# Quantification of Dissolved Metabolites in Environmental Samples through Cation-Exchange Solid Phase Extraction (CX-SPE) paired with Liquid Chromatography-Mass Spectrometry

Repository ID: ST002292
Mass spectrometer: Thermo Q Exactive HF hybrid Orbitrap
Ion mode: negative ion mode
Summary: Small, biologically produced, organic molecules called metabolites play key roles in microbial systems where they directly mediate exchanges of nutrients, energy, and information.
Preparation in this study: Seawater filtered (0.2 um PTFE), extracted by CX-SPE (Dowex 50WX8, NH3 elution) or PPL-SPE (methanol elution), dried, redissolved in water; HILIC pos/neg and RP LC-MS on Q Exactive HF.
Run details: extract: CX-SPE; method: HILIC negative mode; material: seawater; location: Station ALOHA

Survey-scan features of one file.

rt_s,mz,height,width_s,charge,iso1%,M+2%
88,221.155,1.9e5,18,-,-,-
88,257.155,1.4e5,9,-,-,-
88,301.181,1.3e5,8,-,-,-
88,331.066,1.2e5,11,-,-,-
88,317.050,1.1e5,8,-,-,-
88,299.166,1.1e5,16,-,-,-
88,253.124,9.9e4,6,-,-,-
88,267.161,9.2e4,12,-,-,-
88,295.135,8.3e4,9,-,-,-
88,319.065,8.1e4,6,-,-,-
88,345.171,7.5e4,9,-,-,-
88,313.182,7.4e4,7,-,-,-
88,357.172,7.0e4,10,-,-,-
88,248.080,7.0e4,11,-,-,-
88,241.218,4.5e4,24,-,-,-
89,315.070,2.9e5,10,-,-,-
89,89.013,2.5e5,5,-,-,-
89,299.129,2.4e5,17,-,-,-
89,289.054,2.4e5,6,-,-,-
89,317.140,2.2e5,15,-,-,-
89,231.139,2.1e5,8,-,-,-
89,303.124,2.1e5,21,-,-,-
89,287.166,2.0e5,11,-,-,-
89,247.061,1.9e5,10,-,-,-
89,303.070,1.5e5,14,-,-,-
89,299.093,1.4e5,15,-,-,-
89,328.029,1.2e5,7,-,-,-
89,341.140,1.1e5,15,-,-,-
89,331.119,9.8e4,11,-,-,-
89,293.119,9.2e4,8,-,-,-
89,263.109,9.0e4,5,-,-,-
89,227.165,8.8e4,6,-,-,-
89,275.166,8.0e4,7,-,-,-
89,345.135,7.9e4,13,-,-,-
89,321.171,7.7e4,10,-,-,-
89,327.182,7.7e4,6,-,-,-
89,314.050,6.7e4,4,-,-,-
89,250.072,6.4e4,8,-,-,-
89,123.019,5.8e4,10,-,-,-
89,341.176,5.5e4,12,-,-,-
90,281.151,3.1e5,7,-,-,-
90,285.114,2.4e5,18,-,-,-
90,313.145,1.7e5,12,-,-,-
90,313.109,1.6e5,18,-,-,-
90,327.125,1.4e5,17,-,-,-
90,261.150,1.4e5,15,-,-,-
90,325.109,1.3e5,13,-,-,-
90,311.094,1.3e5,9,-,-,-
90,343.156,1.2e5,12,-,-,-
90,290.086,1.1e5,6,-,-,-
90,245.155,9.8e4,9,-,-,-
90,265.124,7.9e4,9,-,-,-
90,291.088,7.6e4,8,-,-,-
90,274.117,5.8e4,9,-,-,-
91,259.134,2.6e5,13,-,-,-
91,275.093,2.2e5,20,-,-,-
91,178.087,2.0e5,6,-,-,-
91,285.150,2.0e5,12,-,-,-
91,221.045,1.9e5,9,-,-,-
91,243.139,1.9e5,14,-,-,-
91,315.161,1.7e5,13,-,-,-
91,255.140,1.7e5,9,-,-,-
91,225.015,1.6e5,8,-,-,-
91,239.108,1.3e5,7,-,-,-
91,170.027,1.2e5,5,-,-,-
91,273.077,1.2e5,24,-,-,-
91,319.156,1.0e5,13,-,-,-
91,325.145,9.3e4,14,-,-,-
91,299.075,9.2e4,11,-,-,-
91,305.104,8.7e4,25,-,-,-
92,297.078,3.2e5,7,-,-,-
92,271.098,2.9e5,14,-,-,-
92,207.066,2.8e5,9,-,-,-
92,267.103,2.8e5,10,-,-,-
92,205.123,2.7e5,7,-,-,-
92,266.104,2.7e5,7,-,-,-
92,289.109,2.7e5,14,-,-,-
92,225.092,2.6e5,8,-,-,-
92,329.050,2.5e5,10,-,-,-
92,277.108,2.0e5,14,-,-,-
92,315.034,2.0e5,8,-,-,-
92,215.053,1.8e5,6,-,-,-
92,303.161,1.7e5,18,-,-,-
92,291.124,1.4e5,18,-,-,-
92,279.161,1.2e5,17,-,-,-
92,233.155,1.1e5,15,-,-,-
92,222.041,9.3e4,7,-,-,-
92,238.036,8.3e4,12,-,-,-
92,289.182,8.2e4,8,-,-,-
93,173.118,3.3e5,10,-,-,-
93,303.034,3.3e5,7,-,-,-
93,297.114,2.4e5,17,-,-,-
93,190.025,2.4e5,5,-,-,-
93,208.061,2.4e5,9,-,-,-
93,289.145,2.2e5,18,-,-,-
93,261.077,2.1e5,18,-,-,-
93,283.134,2.1e5,13,-,-,-
93,263.129,2.0e5,22,-,-,-
93,329.086,2.0e5,7,-,-,-
93,309.116,1.9e5,10,-,-,-
93,269.119,1.8e5,17,-,-,-
93,283.098,1.8e5,14,-,-,-
93,224.020,1.7e5,9,-,-,-
93,193.069,1.3e5,6,-,-,-
93,162.982,1.3e5,5,-,-,-
93,307.099,1.1e5,10,-,-,-
93,334.032,1.0e5,5,-,-,-
93,317.104,9.2e4,11,-,-,-
93,305.176,8.3e4,25,-,-,-
94,329.013,2.3e5,6,-,-,-
94,233.046,1.5e5,7,-,-,-
94,263.166,1.3e5,10,-,-,-
94,221.118,1.2e5,15,-,-,-
94,227.240,1.2e5,7,-,-,-
94,297.152,1.1e5,33,-,-,-
94,241.145,9.6e4,15,-,-,-
94,329.104,8.8e4,12,-,-,-
94,227.093,8.7e4,84,-,-,-
94,303.088,8.6e4,21,-,-,-
94,220.062,8.5e4,8,-,-,-
94,237.059,8.2e4,5,-,-,-
94,140.071,7.5e4,86,-,-,-
95,219.066,3.0e5,15,-,-,-
95,249.114,2.8e5,13,-,-,-
95,287.093,2.0e5,20,-,-,-
95,231.066,2.0e5,9,-,-,-
95,311.130,1.7e5,16,-,-,-
95,241.123,1.5e5,11,-,-,-
95,183.139,1.4e5,10,-,-,-
95,251.166,1.3e5,9,-,-,-
95,308.027,1.2e5,6,-,-,-
95,243.067,1.2e5,6,-,-,-
95,258.122,1.0e5,8,-,-,-
95,333.135,9.6e4,25,-,-,-
95,201.128,9.5e4,7,-,-,-
95,146.097,8.7e4,15,-,-,-
96,233.082,3.2e5,19,-,-,-
96,238.109,3.2e5,137,-,-,-
96,248.024,3.0e5,5,-,-,-
96,211.278,2.9e5,6,-,-,-
96,212.876,2.8e5,6,-,-,-
96,61.017,2.8e5,6,-,-,-
96,61.115,2.7e5,6,-,-,-
96,263.093,2.6e5,14,-,-,-
96,235.098,2.5e5,17,-,-,-
96,201.149,2.3e5,16,-,-,-
96,347.056,2.2e5,9,-,-,-
96,76.987,2.2e5,17,-,-,-
96,325.185,2.0e5,412,-,-,-
96,288.042,2.0e5,6,-,-,-
96,283.629,1.9e5,13,-,-,-
96,305.140,1.6e5,21,-,-,-
96,207.030,1.4e5,6,-,-,-
96,317.176,1.4e5,17,-,-,-
96,319.119,1.2e5,14,-,-,-
96,282.098,1.0e5,10,-,-,-
96,61.027,1.0e5,21,-,-,-
96,211.067,1.0e5,8,-,-,-
96,162.019,9.5e4,9,-,-,-
97,223.076,3.2e5,10,-,-,-
97,336.328,2.9e5,127,-,-,-
97,250.037,2.6e5,125,-,-,-
97,265.088,1.8e5,11,-,-,-
97,92.049,1.8e5,16,-,-,-
97,201.092,1.8e5,15,-,-,-
97,179.053,1.7e5,6,-,-,-
97,129.988,1.6e5,7,-,-,-
97,235.122,1.5e5,18,-,-,-
97,235.134,1.3e5,18,-,-,-
97,91.980,1.3e5,5,-,-,-
97,63.961,1.1e5,14,-,-,-
98,283.639,2.7e5,14,-,-,-
98,121.065,2.5e5,7,-,-,-
98,224.002,2.4e5,6,-,-,-
98,301.018,2.1e5,7,-,-,-
98,207.103,1.7e5,19,-,-,-
98,285.077,1.4e5,15,-,-,-
98,241.054,1.4e5,9,-,-,-
98,217.051,1.1e5,9,-,-,-
98,237.113,1.0e5,17,-,-,-
98,187.113,8.8e4,11,-,-,-
98,293.082,8.4e4,8,-,-,-
98,265.109,6.9e4,10,-,-,-
99,314.068,3.1e5,8,-,-,-
99,173.035,2.9e5,7,-,-,-
99,69.008,2.6e5,12,-,-,-
99,243.070,1.9e5,8,-,-,-
99,249.056,1.8e5,5,-,-,-
99,182.118,1.4e5,5,-,-,-
99,74.024,1.3e5,12,-,-,-
99,135.035,1.3e5,13,-,-,-
99,200.002,1.2e5,7,-,-,-
99,211.077,1.0e5,6,-,-,-
99,331.119,9.5e4,7,-,-,-
99,181.123,9.0e4,8,-,-,-
100,148.112,2.5e5,11,-,-,-
100,159.102,2.5e5,7,-,-,-
100,205.050,2.4e5,15,-,-,-
100,257.084,2.3e5,12,-,-,-
100,239.072,2.3e5,6,-,-,-
